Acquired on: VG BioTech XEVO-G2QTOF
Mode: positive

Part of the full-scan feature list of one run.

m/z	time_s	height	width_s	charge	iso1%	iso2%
284.914	555	1.2e2	2	-	-	-
139.986	555	3.8e2	5	-	-	-
148.061	555	1.5e2	5	-	-	-
113.016	555	3.3e2	1	-	-	-
101.069	555	1.3e2	3	-	-	-
182.961	555	1.4e2	3	-	-	-
131.532	556	3.1e2	2	-	-	-
211.206	556	1.3e2	2	-	-	-
478.292	556	1.2e2	3	-	-	-
169.085	556	2.1e2	4	-	-	-
156.993	556	1.6e2	2	-	-	-
153.131	557	1.4e2	2	-	-	-
114.016	557	1.3e2	3	-	-	-
149.933	557	1.2e2	4	-	-	-
611.171	557	1.2e2	1	-	-	-
102.032	557	1.5e2	2	-	-	-
99.513	557	1.1e2	4	-	-	-
611.154	557	1.1e2	3	-	-	-
520.332	557	2.2e2	3	-	-	-
188.959	557	1.2e2	2	-	-	-
224.163	558	2.1e2	7	-	-	-
590.281	558	1.4e2	2	-	-	-
281.245	558	1.1e2	1	-	-	-
142.122	558	4.6e2	10	-	-	-
255.234	558	2.0e2	6	-	-	-
156.989	558	1.9e2	3	-	-	-
188.955	558	1.5e2	3	-	-	-
151.035	558	1.5e2	3	-	-	-
142.988	558	1.4e2	2	-	-	-
223.991	558	1.3e2	5	-	-	-
139.988	558	2.8e2	4	-	-	-
140.995	558	1.6e2	4	-	-	-
94.045	560	2.3e2	5	-	-	-
130.048	560	2.3e2	7	-	-	-
141.984	560	1.5e2	4	-	-	-
520.351	560	1.8e2	3	-	-	-
110.018	561	2.1e2	6	-	-	-
158.960	561	2.8e2	1	-	-	-
279.230	561	2.2e2	2	-	-	-
203.562	561	1.3e2	5	-	-	-
223.986	562	2.1e2	1	-	-	-
281.249	562	2.1e2	4	-	-	-
188.958	562	1.2e2	3	-	-	-
224.161	562	1.9e2	3	-	-	-
297.243	562	1.5e2	2	-	-	-
153.128	562	1.2e2	4	-	-	-
163.035	562	1.1e2	1	-	-	-
326.380	563	1.6e2	2	-	-	-
624.292	563	1.2e2	2	-	-	-
91.503	563	2.3e2	2	-	-	-
147.929	563	1.3e2	4	-	-	-
158.986	563	1.2e2	2	-	-	-
132.529	563	1.3e2	2	-	-	-
281.243	564	2.4e2	2	-	-	-
256.913	564	1.4e2	2	-	-	-
190.955	564	1.2e2	3	-	-	-
151.035	564	1.5e2	2	-	-	-
141.986	564	1.3e2	4	-	-	-
160.093	565	1.3e2	2	-	-	-
186.981	565	4.4e2	2	-	-	-
279.229	565	1.5e2	2	-	-	-
185.990	565	1.5e2	1	-	-	-
140.998	565	1.4e2	3	-	-	-
608.279	565	1.5e2	2	-	-	-
156.991	566	1.5e2	3	-	-	-
653.252	566	1.4e2	1	-	-	-
195.994	566	1.5e2	1	-	-	-
608.289	566	1.3e2	2	-	-	-
121.065	566	1.2e2	7	-	-	-
224.165	566	1.9e2	2	-	-	-
148.056	566	1.6e2	1	-	-	-
241.211	566	1.2e2	1	-	-	-
112.515	567	1.6e2	2	-	-	-
255.229	567	2.3e2	2	-	-	-
163.038	567	2.0e2	6	-	-	-
186.985	567	1.8e2	4	-	-	-
169.086	567	2.5e2	4	-	-	-
101.071	567	1.5e2	13	-	-	-
213.184	567	1.1e2	2	-	-	-
142.117	568	2.6e2	2	-	-	-
381.077	568	1.2e2	4	-	-	-
186.959	568	1.2e2	4	-	-	-
224.162	568	2.4e2	4	-	-	-
223.986	568	1.6e2	4	-	-	-
235.176	568	1.3e2	1	-	-	-
178.989	568	1.2e2	1	-	-	-
190.954	568	1.3e2	5	-	-	-
284.913	569	1.9e2	4	-	-	-
140.996	569	1.9e2	3	-	-	-
104.106	569	1.2e2	5	-	-	-
113.016	570	5.0e2	2	-	-	-
112.517	570	3.0e2	4	-	-	-
94.045	570	2.1e2	3	-	-	-
102.033	570	1.8e2	3	-	-	-
149.930	570	1.8e2	5	-	-	-
281.242	570	1.3e2	4	-	-	-
139.987	570	4.3e2	12	-	-	-
131.534	570	2.5e2	5	-	-	-
156.992	570	1.4e2	3	-	-	-
184.985	570	7.6e2	19	-	-	-
141.982	570	2.3e2	2	-	-	-
130.049	571	2.4e2	5	-	-	-
188.959	571	1.4e2	7	-	-	-
148.059	571	1.9e2	4	-	-	-
147.929	571	1.2e2	2	-	-	-
110.020	571	2.6e2	7	-	-	-
608.297	571	1.6e2	2	-	-	-
281.252	571	1.5e2	4	-	-	-
195.995	571	1.4e2	4	-	-	-
91.504	572	3.0e2	4	-	-	-
279.235	572	2.7e2	2	-	-	-
255.227	572	2.0e2	2	-	-	-
110.016	572	1.4e2	2	-	-	-
101.068	572	1.9e2	2	-	-	-
297.244	572	1.9e2	2	-	-	-
611.169	572	1.5e2	7	-	-	-
140.992	572	1.4e2	2	-	-	-
151.033	572	1.2e2	3	-	-	-
182.963	573	1.5e2	3	-	-	-
284.910	573	1.5e2	4	-	-	-
151.036	573	1.5e2	6	-	-	-
91.006	573	1.2e2	2	-	-	-
128.108	573	1.2e2	4	-	-	-
255.235	574	1.7e2	2	-	-	-
153.128	574	1.6e2	2	-	-	-
142.992	574	1.3e2	1	-	-	-
156.990	574	2.0e2	7	-	-	-
140.995	574	1.7e2	1	-	-	-
91.502	574	2.9e2	1	-	-	-
169.087	574	2.7e2	2	-	-	-
281.248	574	2.2e2	4	-	-	-
381.074	575	1.9e2	3	-	-	-
223.988	575	1.8e2	5	-	-	-
279.230	575	3.6e2	4	1	23	-
163.041	575	1.6e2	2	-	-	-
354.409	575	3.8e2	2	-	-	-
158.960	575	2.1e2	11	-	-	-
141.985	575	1.7e2	2	-	-	-
171.148	575	1.2e2	3	-	-	-
188.955	576	1.5e2	3	-	-	-
99.510	576	1.2e2	2	-	-	-
186.982	576	3.2e2	3	-	-	-
255.230	576	2.3e2	3	-	-	-
131.536	576	1.3e2	2	-	-	-
149.933	576	1.5e2	2	-	-	-
142.123	576	3.7e2	4	-	-	-
132.530	576	1.1e2	1	-	-	-
153.126	577	1.6e2	5	-	-	-
141.981	577	1.6e2	2	-	-	-
381.074	577	1.5e2	2	-	-	-
113.012	577	1.5e2	3	-	-	-
255.228	577	1.9e2	3	-	-	-
85.076	577	1.5e2	2	-	-	-
354.416	578	3.3e2	3	-	-	-
91.503	578	2.7e2	11	-	-	-
142.118	578	3.0e2	1	-	-	-
142.126	579	3.1e2	2	-	-	-
158.960	579	1.3e2	2	-	-	-
283.266	579	1.2e2	4	-	-	-
113.018	579	3.6e2	2	-	-	-
381.079	579	1.8e2	2	-	-	-
156.987	581	2.7e2	3	-	-	-
131.535	581	2.0e2	3	-	-	-
91.502	581	1.6e2	3	-	-	-
163.041	581	1.4e2	5	-	-	-
148.059	581	2.2e2	1	-	-	-
295.222	582	1.3e2	3	-	-	-
608.290	582	1.3e2	4	-	-	-
188.961	582	1.4e2	4	-	-	-
148.064	582	1.3e2	1	-	-	-
158.963	582	1.3e2	5	-	-	-
130.054	582	1.2e2	3	-	-	-
624.284	582	1.1e2	2	-	-	-
169.086	582	1.8e2	3	-	-	-
163.038	582	1.4e2	2	-	-	-
131.532	582	2.4e2	5	-	-	-
102.035	582	1.5e2	1	-	-	-
195.993	582	1.4e2	4	-	-	-
132.529	583	1.6e2	1	-	-	-
342.298	583	1.2e2	2	-	-	-
224.163	583	2.7e2	3	-	-	-
140.996	583	2.3e2	5	-	-	-
110.019	583	1.8e2	3	-	-	-
255.229	583	2.1e2	3	-	-	-
151.039	584	1.5e2	2	-	-	-
148.057	584	1.1e2	1	-	-	-
90.506	584	6.0e2	2	-	-	-
190.954	584	1.8e2	1	-	-	-
113.017	584	3.2e2	2	-	-	-
186.983	584	2.8e2	1	-	-	-
354.408	584	1.8e2	3	-	-	-
110.023	584	1.4e2	1	-	-	-
131.535	584	1.6e2	3	-	-	-
381.076	584	1.2e2	2	-	-	-
227.196	585	1.2e2	1	-	-	-
148.061	585	1.7e2	2	-	-	-
128.106	585	1.5e2	3	-	-	-
151.033	585	1.8e2	2	-	-	-
195.997	585	1.3e2	3	-	-	-
112.518	586	3.1e2	5	-	-	-
182.962	586	1.6e2	8	-	-	-
163.038	586	2.7e2	8	-	-	-
94.043	586	2.3e2	2	-	-	-
281.249	586	1.9e2	6	-	-	-
102.033	586	1.7e2	2	-	-	-
255.223	586	1.1e2	1	-	-	-
112.521	586	2.5e2	2	-	-	-
381.081	586	1.7e2	1	-	-	-
223.988	587	2.2e2	3	-	-	-
153.128	587	1.8e2	2	-	-	-
454.292	587	1.6e2	1	-	-	-
158.963	587	1.3e2	3	-	-	-
186.953	587	1.1e2	1	-	-	-
608.290	587	1.7e2	2	-	-	-
188.953	587	1.3e2	3	-	-	-
624.284	587	1.2e2	1	-	-	-
142.992	587	1.2e2	2	-	-	-
90.503	587	3.0e2	2	-	-	-
283.261	587	1.9e2	1	-	-	-
224.163	588	2.8e2	3	-	-	-
163.034	588	1.6e2	2	-	-	-
140.993	588	1.6e2	3	-	-	-
186.984	588	2.7e2	7	-	-	-
297.245	588	1.3e2	4	-	-	-
99.512	588	1.2e2	5	-	-	-
186.979	588	2.9e2	1	-	-	-
143.964	588	1.2e2	2	-	-	-
153.129	589	1.2e2	1	-	-	-
94.045	589	2.2e2	6	-	-	-
169.085	589	1.7e2	4	-	-	-
399.251	589	1.6e2	4	-	-	-
611.157	589	1.1e2	5	-	-	-
496.342	589	2.4e2	3	1	41	-
381.074	589	1.9e2	3	-	-	-
113.017	591	4.1e2	3	-	-	-
141.984	591	2.9e2	6	-	-	-
110.020	591	2.2e2	2	-	-	-
151.035	591	2.1e2	3	-	-	-
149.933	591	1.8e2	2	-	-	-
284.908	591	1.4e2	5	-	-	-
140.995	591	1.4e2	3	-	-	-
109.520	591	1.3e2	2	-	-	-
279.227	591	1.9e2	2	-	-	-
128.106	591	1.6e2	4	-	-	-
148.063	591	1.2e2	3	-	-	-
163.042	591	1.6e2	5	-	-	-
132.528	591	1.5e2	5	-	-	-
255.232	592	3.2e2	6	-	-	-
91.506	592	2.7e2	5	-	-	-
128.110	592	1.4e2	3	-	-	-
190.956	592	1.5e2	2	-	-	-
279.239	592	1.3e2	4	-	-	-
156.991	592	1.3e2	2	-	-	-
303.050	593	1.2e2	2	-	-	-
131.533	593	2.2e2	3	-	-	-
281.243	593	1.7e2	2	-	-	-
148.059	593	2.7e2	3	-	-	-
131.530	593	2.5e2	2	-	-	-
281.248	593	2.1e2	5	-	-	-
158.984	593	1.3e2	1	-	-	-
381.076	594	2.2e2	2	-	-	-
130.047	594	1.7e2	1	-	-	-
163.036	594	2.0e2	3	-	-	-
297.240	594	1.5e2	3	-	-	-
147.933	594	1.2e2	3	-	-	-
169.086	595	2.2e2	2	-	-	-
156.992	595	1.7e2	1	-	-	-
128.105	595	1.5e2	2	-	-	-
283.271	595	1.2e2	2	-	-	-
188.958	595	1.1e2	2	-	-	-
140.993	595	1.8e2	5	-	-	-
256.919	596	1.3e2	5	-	-	-
182.961	596	1.4e2	3	-	-	-
178.992	596	1.4e2	1	-	-	-
190.956	596	1.4e2	1	-	-	-
355.102	596	1.2e2	1	-	-	-
141.980	597	1.3e2	1	-	-	-
163.039	597	1.9e2	2	-	-	-
140.996	597	2.6e2	1	-	-	-
279.227	597	1.7e2	1	-	-	-
132.532	597	1.5e2	1	-	-	-
158.961	597	1.4e2	6	-	-	-
151.039	598	1.2e2	2	-	-	-
195.994	598	1.4e2	3	-	-	-
186.983	598	2.8e2	3	-	-	-
148.062	598	1.6e2	3	-	-	-
112.517	598	3.1e2	6	-	-	-
608.301	598	1.3e2	2	-	-	-
381.072	599	1.5e2	1	-	-	-
281.244	599	1.7e2	4	-	-	-
624.276	599	1.4e2	1	-	-	-
131.531	599	1.7e2	2	-	-	-
141.984	599	1.4e2	3	-	-	-
176.094	600	1.2e2	5	-	-	-
297.245	600	1.2e2	5	-	-	-
223.988	600	2.3e2	4	-	-	-
279.229	600	2.0e2	3	-	-	-
186.986	600	1.9e2	5	-	-	-
171.147	600	1.7e2	6	-	-	-
255.229	600	2.4e2	3	-	-	-
190.958	601	2.0e2	2	-	-	-
186.979	602	2.6e2	5	-	-	-
158.957	602	1.3e2	5	-	-	-
171.150	602	1.2e2	4	-	-	-
151.034	602	2.1e2	3	-	-	-
101.070	602	2.0e2	7	-	-	-
449.111	602	1.3e2	5	-	-	-
109.519	602	1.1e2	3	-	-	-
608.283	602	1.3e2	4	-	-	-
91.502	602	2.7e2	2	-	-	-
149.931	602	1.6e2	4	-	-	-
279.232	603	1.7e2	1	-	-	-
141.980	603	1.5e2	4	-	-	-
85.075	603	1.2e2	1	-	-	-
624.291	603	1.5e2	3	-	-	-
283.266	603	1.8e2	5	-	-	-
381.075	603	1.6e2	2	-	-	-
128.106	603	1.6e2	5	-	-	-
190.958	603	1.4e2	1	-	-	-
94.046	604	2.1e2	3	-	-	-
143.123	604	1.1e2	2	-	-	-
140.992	604	1.6e2	4	-	-	-
283.259	604	2.4e2	1	-	-	-
91.504	605	2.6e2	2	-	-	-
611.171	605	1.2e2	2	-	-	-
182.962	605	1.6e2	1	-	-	-
279.231	605	1.9e2	2	-	-	-
177.057	605	1.2e2	2	-	-	-
279.162	605	3.2e2	3	-	-	-
176.093	605	1.7e2	1	-	-	-
147.932	605	1.6e2	3	-	-	-
150.023	605	1.1e2	4	-	-	-
90.502	606	3.0e2	2	-	-	-
255.231	606	2.3e2	2	-	-	-
205.082	606	2.3e2	2	-	-	-
121.066	606	1.2e2	2	-	-	-
141.982	606	1.6e2	2	-	-	-
111.521	606	5.5e2	18	-	-	-
279.157	606	4.0e2	2	-	-	-
114.017	606	2.4e2	2	-	-	-
171.148	606	1.4e2	1	-	-	-
381.073	606	1.4e2	1	-	-	-
148.063	607	1.5e2	2	-	-	-
131.533	607	2.4e2	8	-	-	-
223.992	607	2.2e2	5	-	-	-
151.038	607	1.8e2	2	-	-	-
224.164	607	3.2e2	7	-	-	-
113.020	607	2.7e2	2	-	-	-
148.058	607	1.6e2	3	-	-	-
156.993	607	1.6e2	3	-	-	-
608.286	607	1.4e2	2	-	-	-
449.113	607	1.2e2	3	-	-	-
182.961	608	1.8e2	4	-	-	-
160.984	608	1.1e2	5	-	-	-
186.983	608	3.3e2	2	-	-	-
130.050	608	2.1e2	5	-	-	-
223.996	608	1.9e2	2	-	-	-
205.086	608	1.9e2	2	-	-	-
224.160	608	2.1e2	2	-	-	-
205.083	608	1.4e2	2	-	-	-
381.084	608	1.4e2	3	-	-	-
190.955	608	2.2e2	3	-	-	-
128.105	608	1.5e2	10	-	-	-
284.910	608	1.5e2	2	-	-	-
90.501	609	2.6e2	5	-	-	-
163.039	609	2.5e2	11	-	-	-
256.914	609	1.1e2	2	-	-	-
608.294	609	1.6e2	2	-	-	-
283.264	609	3.3e2	6	-	-	-
91.503	609	2.9e2	3	-	-	-
186.960	610	1.4e2	1	-	-	-
224.166	610	3.4e2	3	-	-	-
163.038	610	2.3e2	7	-	-	-
169.086	610	1.3e2	6	-	-	-
255.233	610	1.6e2	3	-	-	-
297.249	610	1.5e2	3	-	-	-
611.156	610	1.4e2	3	-	-	-
113.016	612	3.8e2	3	-	-	-
151.034	612	2.1e2	6	-	-	-
624.282	612	1.5e2	4	-	-	-
85.077	612	1.3e2	3	-	-	-
156.990	612	1.8e2	5	-	-	-
111.518	612	4.7e2	2	-	-	-
182.964	612	1.4e2	5	-	-	-
284.915	612	1.2e2	3	-	-	-
611.163	613	1.4e2	3	-	-	-
223.987	613	2.6e2	2	-	-	-
131.536	613	2.5e2	2	-	-	-
149.933	613	1.2e2	5	-	-	-
130.053	613	1.5e2	5	-	-	-
148.060	614	2.6e2	6	-	-	-
110.020	614	2.5e2	2	-	-	-
151.037	614	1.4e2	2	-	-	-
140.994	614	2.2e2	6	-	-	-
297.240	614	1.6e2	2	-	-	-
94.047	614	2.0e2	2	-	-	-
611.151	614	2.0e2	2	-	-	-
91.507	615	2.4e2	1	-	-	-
449.108	616	1.2e2	3	-	-	-
90.503	616	4.1e2	1	-	-	-
